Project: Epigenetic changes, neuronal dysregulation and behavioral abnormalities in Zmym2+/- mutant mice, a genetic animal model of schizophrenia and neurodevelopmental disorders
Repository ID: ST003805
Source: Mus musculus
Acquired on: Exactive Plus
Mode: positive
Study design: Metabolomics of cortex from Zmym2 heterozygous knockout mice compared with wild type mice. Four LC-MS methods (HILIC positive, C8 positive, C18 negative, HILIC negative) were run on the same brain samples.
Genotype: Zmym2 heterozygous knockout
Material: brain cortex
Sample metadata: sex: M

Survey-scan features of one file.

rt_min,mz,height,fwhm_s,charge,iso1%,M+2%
9.17,882.602,2.5e5,3,-,-,-
9.17,714.544,1.6e5,3,-,-,-
9.17,442.302,1.5e5,4,-,-,-
9.17,804.551,1.5e5,2,-,-,-
9.17,846.594,1.2e5,2,-,-,-
9.17,269.248,1.1e5,3,-,-,-
9.17,425.363,1.1e5,4,-,-,-
9.17,481.462,1.0e5,3,-,-,-
9.17,372.320,8.4e4,3,-,-,-
9.18,844.585,3.0e5,3,1,84,-
9.18,864.575,2.9e5,4,-,-,-
9.18,331.285,2.8e5,23,-,-,-
9.18,858.527,2.7e5,4,-,-,-
9.18,893.561,2.3e5,3,-,-,-
9.18,767.541,1.8e5,3,-,-,-
9.18,629.550,1.1e5,2,-,-,-
9.18,530.479,8.6e4,2,-,-,-
9.18,450.157,7.1e4,2,-,-,-
9.18,596.610,4.3e5,3,-,-,-
9.18,587.549,4.3e5,3,1,28,-
9.18,684.556,4.3e5,2,1,58,33
9.18,450.358,3.8e5,4,1,36,-
9.18,238.068,2.0e5,3,-,-,-
9.18,623.620,1.7e5,3,-,-,-
9.18,867.545,1.7e5,2,-,-,-
9.18,738.624,1.5e5,2,1,61,-
9.18,737.553,1.1e5,1,-,-,-
9.18,788.551,1.1e5,1,-,-,-
9.18,413.267,9.3e4,1,-,-,-
9.18,272.259,8.0e4,2,-,-,-
9.19,824.617,3.9e5,4,1,62,-
9.19,441.298,3.3e5,8,-,-,-
9.19,774.641,3.0e5,3,1,49,-
9.19,580.567,2.9e5,3,1,49,-
9.19,797.630,2.5e5,2,-,-,-
9.19,689.511,2.2e5,2,-,-,-
9.19,799.544,2.0e5,2,-,-,-
9.19,526.447,1.6e5,3,-,-,-
9.19,906.607,1.2e5,2,-,-,-
9.19,637.306,9.5e4,1,-,-,-
9.19,236.078,9.3e4,2,-,-,-
9.19,343.285,8.4e4,4,-,-,-
9.19,605.551,3.8e5,4,-,-,-
9.19,341.306,1.6e5,6,-,-,-
9.19,943.577,1.5e5,1,-,-,-
9.19,394.296,1.3e5,3,-,-,-
9.19,859.528,1.3e5,3,-,-,-
9.19,542.442,1.3e5,3,-,-,-
9.19,226.217,8.3e4,2,-,-,-
9.19,241.217,8.0e4,2,-,-,-
9.20,834.525,3.2e5,3,1,62,-
9.20,700.574,1.7e5,2,-,-,-
9.20,766.574,2.8e5,3,-,-,-
9.20,589.532,2.8e5,4,-,-,-
9.20,809.084,2.5e5,2,-,-,-
9.20,339.346,1.8e5,4,-,-,-
9.20,714.588,1.7e5,4,-,-,-
9.20,828.507,1.7e5,2,-,-,-
9.20,757.555,1.2e5,2,-,-,-
9.20,453.394,8.0e4,2,-,-,-
9.21,569.434,4.0e5,2,1,50,-
9.21,358.368,1.3e5,5,-,-,-
9.21,540.463,1.1e5,4,-,-,-
9.21,766.093,1.9e5,1,-,-,-
9.21,512.432,1.5e5,4,-,-,-
9.21,743.544,1.1e5,3,-,-,-
9.21,798.095,3.0e5,2,-,-,-
9.21,442.389,1.6e5,2,-,-,-
9.22,763.663,6.8e5,2,-,-,-
9.22,531.478,4.8e5,3,1,42,-
9.22,825.663,2.2e5,2,-,-,-
9.22,399.251,1.6e5,5,-,-,-
9.22,283.264,9.9e4,5,-,-,-
9.22,400.778,4.4e5,4,2,51,-
9.22,742.536,2.1e5,5,-,-,-
9.23,775.098,6.9e5,2,-,-,-
9.23,815.626,6.0e5,4,-,-,-
9.23,781.572,5.2e5,2,2,93,-
9.23,846.555,2.2e5,3,-,-,-
9.23,561.525,1.7e5,2,-,-,-
9.24,749.586,2.2e5,3,-,-,-
9.24,404.236,2.1e5,3,-,-,-
9.24,824.662,4.0e5,3,-,-,-
9.24,654.332,3.0e5,13,-,-,-
9.24,722.558,3.0e5,4,-,-,-
9.25,801.620,4.5e5,6,-,-,-
9.25,848.617,2.5e5,3,-,-,-
9.25,825.663,2.4e5,2,-,-,-
9.25,871.566,2.3e5,2,-,-,-
9.26,794.605,6.6e5,5,1,59,-
9.26,683.490,2.8e5,4,-,-,-
9.26,787.644,1.7e5,2,-,-,-
9.26,665.510,6.5e5,2,1,39,-
9.26,940.827,3.5e5,3,-,-,-
9.26,796.522,3.1e5,2,-,-,-
9.26,327.078,2.8e5,4,-,-,-
9.26,858.528,2.2e5,3,-,-,-
9.26,272.295,1.7e5,4,-,-,-
9.27,808.625,3.8e5,2,-,-,-
9.27,701.411,3.2e5,2,-,-,-
9.27,858.600,2.8e5,4,-,-,-
9.27,732.554,1.6e5,2,-,-,-
9.27,708.514,3.2e5,2,-,-,-
9.27,846.645,2.8e5,6,-,-,-
9.27,732.610,2.4e5,2,-,-,-
9.27,723.514,1.9e5,2,-,-,-
9.27,368.425,1.6e5,6,-,-,-
9.27,715.590,1.5e5,2,-,-,-
9.27,756.636,1.5e5,5,-,-,-
9.27,524.576,1.2e5,6,-,-,-
9.28,736.542,2.7e5,4,-,-,-
9.28,589.531,1.8e5,4,-,-,-
9.28,674.573,1.8e5,3,-,-,-
9.28,433.332,1.5e5,6,-,-,-
9.28,302.269,1.4e5,4,-,-,-
9.28,542.442,9.9e4,2,-,-,-
9.28,330.301,8.5e4,2,-,-,-
9.29,816.551,4.7e5,2,1,59,-
9.29,939.823,4.5e5,4,-,-,-
9.29,552.507,3.7e5,4,-,-,-
9.29,789.053,1.8e5,2,-,-,-
9.29,783.624,1.5e5,2,-,-,-
9.29,251.047,1.4e5,5,-,-,-
9.29,425.363,1.4e5,5,-,-,-
9.29,664.488,1.4e5,2,-,-,-
9.29,722.511,6.2e5,4,-,-,-
9.29,514.484,1.5e5,3,-,-,-
9.29,475.400,8.4e4,2,-,-,-
9.29,636.557,5.1e5,3,1,47,-
9.29,600.556,4.3e5,3,-,-,-
9.29,821.526,3.6e5,4,-,-,-
9.29,766.586,2.5e5,3,-,-,-
9.29,714.588,2.5e5,4,-,-,-
9.29,579.535,1.9e5,2,-,-,-
9.29,581.550,1.7e5,3,-,-,-
9.29,484.400,1.3e5,2,-,-,-
9.29,397.331,1.3e5,3,-,-,-
9.29,634.542,1.2e5,2,-,-,-
9.29,441.358,9.6e4,3,-,-,-
9.29,369.300,8.7e4,3,-,-,-
9.30,591.496,6.1e5,5,1,42,-
9.30,369.352,1.9e5,3,-,-,-
9.30,531.408,1.5e5,4,-,-,-
9.30,339.290,1.3e5,5,-,-,-
9.30,283.263,1.1e5,4,-,-,-
9.30,369.337,9.3e4,2,-,-,-
9.30,569.515,2.3e5,3,-,-,-
9.30,841.642,2.1e5,3,-,-,-
9.30,447.347,1.9e5,5,-,-,-
9.30,861.618,1.6e5,3,-,-,-
9.30,607.470,1.3e5,3,-,-,-
9.30,481.426,8.4e4,1,-,-,-
9.31,820.524,7.1e5,4,-,-,-
9.31,814.510,6.7e5,4,1,57,-
9.31,820.585,4.1e5,3,-,-,-
9.31,508.283,1.7e5,2,-,-,-
9.31,601.560,1.7e5,2,-,-,-
9.31,512.432,1.5e5,4,-,-,-
9.31,255.232,1.4e5,5,-,-,-
9.31,355.321,1.2e5,3,-,-,-
9.31,556.459,1.1e5,3,-,-,-
9.31,269.248,8.8e4,2,-,-,-
9.31,795.533,2.8e5,3,2,140,-
9.32,824.617,5.7e5,3,1,64,-
9.32,734.606,5.1e5,3,1,44,-
9.32,635.541,3.0e5,3,-,-,-
9.32,834.641,1.3e5,2,-,-,-
9.32,290.296,1.2e5,3,-,-,-
9.32,228.196,8.4e4,3,-,-,-
9.32,771.610,3.8e5,4,-,-,-
9.32,780.635,1.4e5,2,-,-,-
9.32,742.619,1.4e5,1,-,-,-
9.32,371.327,1.3e5,3,-,-,-
9.33,529.462,2.5e5,6,-,-,-
9.33,421.322,1.7e5,6,-,-,-
9.33,284.295,1.4e5,3,-,-,-
9.33,758.650,1.4e5,2,-,-,-
9.33,821.588,2.3e5,4,-,-,-
9.33,758.565,1.5e5,3,-,-,-
9.33,411.347,1.4e5,3,-,-,-
9.33,327.290,1.2e5,3,-,-,-
9.33,310.238,1.2e5,5,-,-,-
9.33,288.282,1.0e5,2,-,-,-
9.33,731.572,3.7e5,3,-,-,-
9.34,787.102,2.5e5,2,-,-,-
9.34,364.257,2.2e5,6,-,-,-
9.35,368.425,1.3e5,2,-,-,-
9.36,808.090,3.7e5,2,-,-,-
9.36,816.575,2.5e5,7,-,-,-
9.36,413.786,3.5e5,5,2,64,-
9.37,605.550,2.9e5,5,-,-,-
9.37,803.575,3.6e5,4,-,-,-
9.39,802.575,6.0e5,4,-,-,-
9.39,425.363,1.4e5,14,-,-,-
9.39,498.416,1.5e5,4,-,-,-
9.39,842.644,1.5e5,3,-,-,-
9.40,802.640,4.8e5,3,-,-,-
9.40,642.547,2.5e5,2,-,-,-
9.40,297.279,1.0e5,3,-,-,-
9.40,720.555,3.0e5,5,-,-,-
